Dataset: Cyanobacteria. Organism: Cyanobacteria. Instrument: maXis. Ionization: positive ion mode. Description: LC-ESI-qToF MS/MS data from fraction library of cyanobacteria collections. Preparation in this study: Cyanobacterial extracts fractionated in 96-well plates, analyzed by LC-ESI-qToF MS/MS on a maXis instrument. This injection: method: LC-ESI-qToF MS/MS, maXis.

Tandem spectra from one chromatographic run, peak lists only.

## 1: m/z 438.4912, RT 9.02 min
204.9859 64%, 214.2535 75%, 216.9328 56%, 242.2803 54%, 315.1578 84%, 320.8615 85%, 371.1610 100%, 376.8312 76%, 397.0197 61%, 436.3888 55%

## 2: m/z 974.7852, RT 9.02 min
158.9660 25%, 226.9527 100%, 294.9348 23%, 362.9291 61%, 430.9131 29%, 566.8840 31%, 702.8655 19%, 770.8624 31%, 838.8288 40%, 906.8119 14%

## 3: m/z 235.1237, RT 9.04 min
122.0540 57%, 135.0508 100%, 188.0914 59%, 211.1437 43%

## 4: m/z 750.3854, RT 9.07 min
226.9515 17%, 243.9476 10%, 521.2805 10%, 708.3865 10%, 709.3849 100%, 710.3898 40%, 711.3777 33%, 712.3878 28%, 746.8525 37%, 747.5671 11%

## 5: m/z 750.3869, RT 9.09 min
158.9635 16%, 226.9550 14%, 709.3825 100%, 710.3829 25%, 711.3832 52%, 712.3846 18%, 713.4021 12%, 714.3860 15%, 746.8436 16%, 750.3962 12%

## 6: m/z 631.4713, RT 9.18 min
158.9633 19%, 226.9506 100%, 227.9541 7%, 362.9250 97%, 363.9234 7%, 430.9146 73%, 431.9175 6%, 498.8986 22%, 566.8851 10%, 629.4776 11%

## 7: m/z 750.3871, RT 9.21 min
227.0060 5%, 709.5510 100%, 710.5540 40%, 711.5527 40%, 712.5543 14%, 713.5540 5%, 748.0306 4%

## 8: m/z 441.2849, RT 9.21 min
137.1022 69%, 329.3259 93%, 358.7798 69%, 371.2574 100%, 373.2165 78%, 375.0025 66%, 438.4518 64%

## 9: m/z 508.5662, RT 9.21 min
253.2172 66%, 256.3214 69%, 286.8167 75%, 289.9809 79%, 303.0257 69%, 357.3974 67%, 408.8742 69%, 421.8273 69%, 490.1296 77%, 506.6780 100%

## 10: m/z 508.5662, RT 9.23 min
237.0903 66%, 275.1886 75%, 305.2998 58%, 306.9646 53%, 318.8694 53%, 371.2446 75%, 417.3383 73%, 441.0464 52%, 441.3970 100%, 506.4502 55%

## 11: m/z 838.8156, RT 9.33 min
158.9641 30%, 226.9514 100%, 362.9238 16%, 430.9134 36%, 498.9003 19%, 566.8881 49%, 634.8780 36%, 702.8596 47%, 770.8568 11%, 771.9170 11%

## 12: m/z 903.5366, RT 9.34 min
158.9608 22%, 226.9502 100%, 362.9222 22%, 430.9145 33%, 565.2418 21%, 566.8823 21%, 625.2540 22%, 634.8792 30%, 702.8618 26%, 770.8347 25%
